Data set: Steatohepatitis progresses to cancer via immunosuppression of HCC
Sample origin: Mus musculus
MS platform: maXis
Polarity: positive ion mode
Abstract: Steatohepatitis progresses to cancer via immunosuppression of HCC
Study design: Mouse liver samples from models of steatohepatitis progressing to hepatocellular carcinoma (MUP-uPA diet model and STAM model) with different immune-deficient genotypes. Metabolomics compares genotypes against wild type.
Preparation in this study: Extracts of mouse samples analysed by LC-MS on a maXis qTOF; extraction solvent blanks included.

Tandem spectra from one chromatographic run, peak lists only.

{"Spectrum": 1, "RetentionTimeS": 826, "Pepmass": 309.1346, "mz_array": [90.975, 125.132, 175.039, 176.069, 218.869, 226.112, 241.000, 241.098, 307.045, 307.152, 307.267, 309.134], "intensity_array": [912, 760, 1027, 1103, 532, 1027, 684, 760, 1483, 760, 1406, 9999]}

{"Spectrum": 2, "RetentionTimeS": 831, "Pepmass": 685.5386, "mz_array": [117.091, 147.065, 150.094, 231.211, 247.835, 264.277, 281.148, 290.047, 298.135, 313.332, 321.147, 325.221, 426.385, 439.352, 445.366, 453.358, 548.498, 560.501, 666.560, 682.834, 683.517, 685.541], "intensity_array": [444, 629, 518, 554, 629, 739, 536, 591, 536, 629, 481, 573, 462, 684, 998, 518, 462, 665, 629, 462, 1276, 9999]}

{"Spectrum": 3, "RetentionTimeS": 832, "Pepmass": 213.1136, "mz_array": [98.103, 130.085, 131.080, 155.059, 159.086, 173.096, 213.115], "intensity_array": [452, 873, 693, 723, 542, 843, 9999]}

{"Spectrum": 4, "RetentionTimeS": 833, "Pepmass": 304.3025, "mz_array": [91.052, 166.160, 169.004, 190.084, 210.113, 212.236, 256.910, 262.835, 304.304], "intensity_array": [1250, 750, 917, 875, 666, 1833, 1708, 583, 9999]}

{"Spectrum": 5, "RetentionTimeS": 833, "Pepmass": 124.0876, "mz_array": [107.061, 124.087], "intensity_array": [101, 9999]}

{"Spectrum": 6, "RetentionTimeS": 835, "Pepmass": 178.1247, "mz_array": [109.968, 119.027, 119.050, 135.975, 137.083, 137.105, 178.125], "intensity_array": [1245, 622, 973, 662, 973, 739, 9999]}

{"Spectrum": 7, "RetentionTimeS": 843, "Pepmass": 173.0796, "mz_array": [128.093, 130.061, 173.078], "intensity_array": [682, 1948, 9999]}

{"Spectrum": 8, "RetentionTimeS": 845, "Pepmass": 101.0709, "mz_array": [98.008, 101.071], "intensity_array": [580, 9999]}

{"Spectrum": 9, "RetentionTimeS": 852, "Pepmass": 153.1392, "mz_array": [136.087, 153.139], "intensity_array": [583, 9999]}

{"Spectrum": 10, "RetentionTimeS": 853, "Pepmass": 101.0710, "mz_array": [100.072, 101.050, 101.071, 101.398], "intensity_array": [1396, 914, 9999, 507]}

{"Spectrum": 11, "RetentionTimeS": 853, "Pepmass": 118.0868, "mz_array": [76.933, 118.087], "intensity_array": [691, 9999]}

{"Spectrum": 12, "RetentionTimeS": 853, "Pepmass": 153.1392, "mz_array": [126.058, 153.140], "intensity_array": [1095, 9999]}

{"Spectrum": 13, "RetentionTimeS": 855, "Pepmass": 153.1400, "mz_array": [81.046, 153.140], "intensity_array": [944, 9999]}

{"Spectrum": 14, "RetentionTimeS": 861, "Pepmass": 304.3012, "mz_array": [212.240, 238.915, 261.896, 302.308, 304.305], "intensity_array": [1598, 895, 1214, 2396, 9999]}

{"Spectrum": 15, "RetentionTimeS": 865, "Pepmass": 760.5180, "mz_array": [101.069, 125.938, 148.004, 150.001, 395.251, 396.269, 464.908, 484.246, 502.260, 503.267, 503.827, 518.260, 520.268, 521.276, 523.424, 524.258, 594.530, 634.453, 739.765, 756.911, 757.469, 760.515], "intensity_array": [861, 944, 9555, 1000, 1055, 1139, 889, 1472, 5195, 1222, 1222, 861, 3139, 889, 889, 1194, 861, 1472, 861, 1500, 972, 9999]}

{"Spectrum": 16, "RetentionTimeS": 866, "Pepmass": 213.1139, "mz_array": [129.047, 130.089, 132.068, 171.194, 173.094, 197.087, 199.090, 211.127, 213.113], "intensity_array": [255, 362, 553, 341, 404, 872, 511, 532, 9999]}

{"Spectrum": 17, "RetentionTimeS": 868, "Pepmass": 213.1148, "mz_array": [130.088, 145.049, 213.115], "intensity_array": [2878, 995, 9999]}

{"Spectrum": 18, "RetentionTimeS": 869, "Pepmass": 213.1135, "mz_array": [94.063, 128.108, 130.086, 131.026, 172.071, 213.115], "intensity_array": [874, 1224, 3950, 699, 629, 9999]}

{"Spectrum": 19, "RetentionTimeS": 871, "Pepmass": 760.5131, "mz_array": [101.071, 102.074, 148.007, 149.999, 152.001, 184.072, 377.259, 395.255, 424.180, 484.252, 502.261, 503.267, 520.266, 521.267, 560.546, 725.810, 742.507, 756.987, 757.504, 757.564, 758.572, 760.515], "intensity_array": [1093, 716, 9999, 716, 596, 735, 1252, 1372, 696, 636, 5248, 1908, 3618, 1332, 596, 1093, 636, 696, 616, 636, 696, 8769]}

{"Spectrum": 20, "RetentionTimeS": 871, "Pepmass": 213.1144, "mz_array": [97.099, 130.087, 173.097, 175.096, 213.116], "intensity_array": [747, 1352, 783, 534, 9999]}

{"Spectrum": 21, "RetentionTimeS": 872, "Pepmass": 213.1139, "mz_array": [129.047, 130.090, 213.116], "intensity_array": [583, 3396, 9999]}

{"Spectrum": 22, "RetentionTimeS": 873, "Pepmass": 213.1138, "mz_array": [128.108, 130.063, 130.086, 131.088, 171.049, 185.103, 211.097, 213.114], "intensity_array": [887, 392, 1775, 522, 1044, 470, 522, 9999]}

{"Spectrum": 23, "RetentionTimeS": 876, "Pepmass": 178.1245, "mz_array": [119.051, 162.103, 178.125], "intensity_array": [864, 475, 9999]}

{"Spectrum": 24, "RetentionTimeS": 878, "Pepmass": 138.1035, "mz_array": [125.711, 138.103], "intensity_array": [452, 9999]}

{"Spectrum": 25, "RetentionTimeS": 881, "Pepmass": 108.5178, "mz_array": [77.998, 87.005, 88.005, 96.010, 97.007, 98.013, 99.017, 100.018, 106.010], "intensity_array": [1380, 9999, 1130, 4226, 2761, 1130, 1255, 711, 879]}

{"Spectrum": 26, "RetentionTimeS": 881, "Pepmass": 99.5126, "mz_array": [78.997, 87.004, 88.003, 96.010, 97.010, 98.006], "intensity_array": [1692, 2595, 1166, 1302, 9999, 926]}

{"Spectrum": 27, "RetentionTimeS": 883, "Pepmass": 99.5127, "mz_array": [77.998, 78.999, 80.943, 87.004, 88.004, 88.023, 88.126, 90.927, 91.014, 92.948, 94.941, 96.009, 97.010, 97.041, 98.008], "intensity_array": [847, 678, 462, 5883, 5825, 893, 678, 586, 524, 539, 416, 7055, 9999, 431, 2480]}

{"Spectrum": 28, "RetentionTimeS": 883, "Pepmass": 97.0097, "mz_array": [87.004, 87.080, 94.012], "intensity_array": [9999, 1391, 4433]}

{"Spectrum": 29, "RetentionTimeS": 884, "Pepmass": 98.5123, "mz_array": [87.004, 88.003, 95.012, 96.009, 97.010], "intensity_array": [9999, 2291, 521, 5468, 9462]}

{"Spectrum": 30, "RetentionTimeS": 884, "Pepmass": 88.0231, "mz_array": [82.994, 86.006], "intensity_array": [974, 9999]}

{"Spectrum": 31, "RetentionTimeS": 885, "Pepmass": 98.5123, "mz_array": [77.997, 85.925, 87.004, 88.002, 95.011, 95.031, 96.010, 97.008], "intensity_array": [1078, 413, 9999, 573, 848, 665, 9516, 7475]}

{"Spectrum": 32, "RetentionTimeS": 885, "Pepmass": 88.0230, "mz_array": [86.006, 86.506], "intensity_array": [9999, 2380]}

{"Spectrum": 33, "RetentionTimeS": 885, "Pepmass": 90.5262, "mz_array": [77.987, 77.997, 79.017, 87.004, 88.005, 88.022], "intensity_array": [591, 538, 1329, 9999, 1804, 2236]}

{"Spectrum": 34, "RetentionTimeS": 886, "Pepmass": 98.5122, "mz_array": [77.995, 79.008, 83.997, 86.006, 87.004, 88.004, 96.009, 97.011], "intensity_array": [820, 956, 710, 683, 9999, 1968, 8959, 5410]}

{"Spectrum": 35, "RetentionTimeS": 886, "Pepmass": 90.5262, "mz_array": [78.000, 79.018, 86.960, 87.005, 88.006, 88.024], "intensity_array": [814, 2027, 461, 9999, 829, 4716]}

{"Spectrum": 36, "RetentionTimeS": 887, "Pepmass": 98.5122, "mz_array": [86.003, 87.004, 87.120, 88.005, 88.949, 95.012, 95.036, 96.010, 97.010], "intensity_array": [1798, 9999, 1043, 2195, 828, 1258, 935, 6547, 3166]}

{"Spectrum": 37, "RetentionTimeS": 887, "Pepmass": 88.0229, "mz_array": [74.936, 77.998, 86.005, 88.025], "intensity_array": [2766, 8934, 9999, 7868]}

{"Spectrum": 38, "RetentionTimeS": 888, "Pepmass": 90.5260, "mz_array": [78.000, 79.019, 87.005, 88.005, 88.022], "intensity_array": [607, 768, 9999, 607, 1848]}

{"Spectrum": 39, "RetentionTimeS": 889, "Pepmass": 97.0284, "mz_array": [85.007, 86.007, 87.004, 95.013], "intensity_array": [1708, 4450, 9999, 2500]}

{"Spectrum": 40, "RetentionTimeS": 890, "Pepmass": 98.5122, "mz_array": [77.998, 86.007, 87.004, 88.024, 90.947, 95.012, 96.009, 97.008], "intensity_array": [2641, 2481, 9999, 447, 1183, 1587, 9481, 1328]}

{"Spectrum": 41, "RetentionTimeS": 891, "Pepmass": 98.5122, "mz_array": [77.999, 86.005, 87.004, 95.011, 96.010, 97.010], "intensity_array": [617, 610, 9999, 583, 8500, 752]}

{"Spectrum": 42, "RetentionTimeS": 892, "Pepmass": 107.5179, "mz_array": [76.999, 84.013, 86.006, 88.951, 93.020, 95.012, 96.013, 96.987, 102.025, 104.017, 105.852], "intensity_array": [1119, 4304, 7831, 678, 9999, 5624, 1661, 644, 1559, 1017, 475]}

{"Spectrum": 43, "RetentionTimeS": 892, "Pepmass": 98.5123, "mz_array": [87.004, 90.945, 95.009, 96.009, 97.009], "intensity_array": [9999, 447, 643, 7885, 405]}

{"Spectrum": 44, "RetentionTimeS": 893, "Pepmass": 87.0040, "mz_array": [75.008, 84.015, 85.018, 87.005], "intensity_array": [1547, 9999, 1805, 5095]}

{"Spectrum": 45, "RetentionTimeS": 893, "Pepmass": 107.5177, "mz_array": [84.010, 86.007, 87.002, 90.903, 93.020, 95.011, 96.012, 99.952, 100.994], "intensity_array": [1976, 9999, 4731, 958, 9638, 6049, 2754, 1078, 1377]}

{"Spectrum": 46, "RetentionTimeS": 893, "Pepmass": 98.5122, "mz_array": [77.998, 86.005, 87.004, 90.949, 95.011, 96.009], "intensity_array": [893, 1438, 9999, 1080, 1577, 8315]}

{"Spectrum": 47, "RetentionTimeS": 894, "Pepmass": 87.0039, "mz_array": [75.009, 76.999, 84.014, 85.018, 87.004], "intensity_array": [3124, 2916, 9999, 2708, 9373]}

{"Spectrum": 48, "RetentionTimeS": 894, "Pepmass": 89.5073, "mz_array": [77.999, 86.006, 87.004], "intensity_array": [657, 1510, 9999]}

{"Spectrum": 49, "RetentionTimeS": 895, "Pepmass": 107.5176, "mz_array": [74.943, 84.015, 86.006, 87.004, 87.922, 88.950, 93.021, 94.022, 95.012, 95.031, 96.010, 96.087, 98.015, 103.998, 105.030], "intensity_array": [1401, 1847, 9169, 3884, 2484, 1338, 9999, 1783, 7133, 1592, 4777, 1910, 1210, 2549, 1783]}

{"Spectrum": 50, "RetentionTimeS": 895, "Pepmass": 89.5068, "mz_array": [86.006, 87.004], "intensity_array": [724, 9999]}

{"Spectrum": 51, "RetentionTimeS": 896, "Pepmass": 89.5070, "mz_array": [86.006, 87.004], "intensity_array": [1149, 9999]}

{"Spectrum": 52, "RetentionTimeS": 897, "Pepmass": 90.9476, "mz_array": [77.998, 79.018, 81.935, 87.004, 90.948], "intensity_array": [623, 563, 435, 9999, 2087]}

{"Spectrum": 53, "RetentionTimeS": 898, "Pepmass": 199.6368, "mz_array": [114.972, 115.968, 116.974, 118.942, 128.948, 131.978, 132.959, 136.956, 146.964, 156.974, 157.976, 158.963, 159.945, 159.969, 173.003, 175.986, 176.023, 176.974, 177.958, 177.983, 178.973, 195.970], "intensity_array": [1727, 2392, 2491, 7109, 3921, 1462, 1760, 2225, 2956, 1860, 2458, 7939, 2392, 3488, 2093, 4550, 1694, 9999, 7406, 5512, 2524, 9667]}

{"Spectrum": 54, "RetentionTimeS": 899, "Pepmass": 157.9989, "mz_array": [88.953, 90.947, 96.965, 97.968, 99.931, 107.951, 113.966, 113.987, 114.969, 115.981, 119.008, 126.954, 128.953, 131.974, 132.961, 133.962, 134.987, 135.948, 140.967, 146.962, 150.969, 153.954], "intensity_array": [1578, 8227, 1339, 7270, 1483, 1722, 6747, 1435, 3349, 2440, 1483, 1531, 4689, 9423, 3923, 1388, 1914, 2248, 1675, 2392, 9999, 8036]}

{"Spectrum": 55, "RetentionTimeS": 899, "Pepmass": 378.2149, "mz_array": [90.949, 99.963, 115.976, 159.008, 162.995, 166.011, 181.000, 185.018, 187.044, 275.853, 282.859, 313.850, 331.898, 335.166, 336.166, 337.188, 339.181, 347.043, 352.141, 353.175, 355.194, 356.195], "intensity_array": [806, 850, 676, 741, 762, 806, 1177, 697, 828, 676, 806, 719, 915, 4008, 1460, 3615, 1111, 676, 915, 697, 9999, 1938]}

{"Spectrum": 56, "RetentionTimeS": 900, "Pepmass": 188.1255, "mz_array": [90.947, 113.964, 114.972, 116.002, 116.956, 118.942, 128.972, 142.968, 144.964, 144.991, 145.935, 145.956, 153.960, 155.976, 161.986, 163.942, 164.032, 164.983, 167.974, 181.950, 181.976, 182.948], "intensity_array": [1196, 2023, 3191, 1225, 1311, 2279, 1225, 1794, 1339, 1452, 1482, 1367, 1111, 1709, 1424, 5414, 1339, 3305, 1225, 9999, 1567, 1083]}

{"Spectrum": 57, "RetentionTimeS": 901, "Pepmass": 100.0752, "mz_array": [77.999, 81.935, 87.004, 90.946, 96.010, 97.009], "intensity_array": [1274, 407, 9999, 964, 6049, 921]}
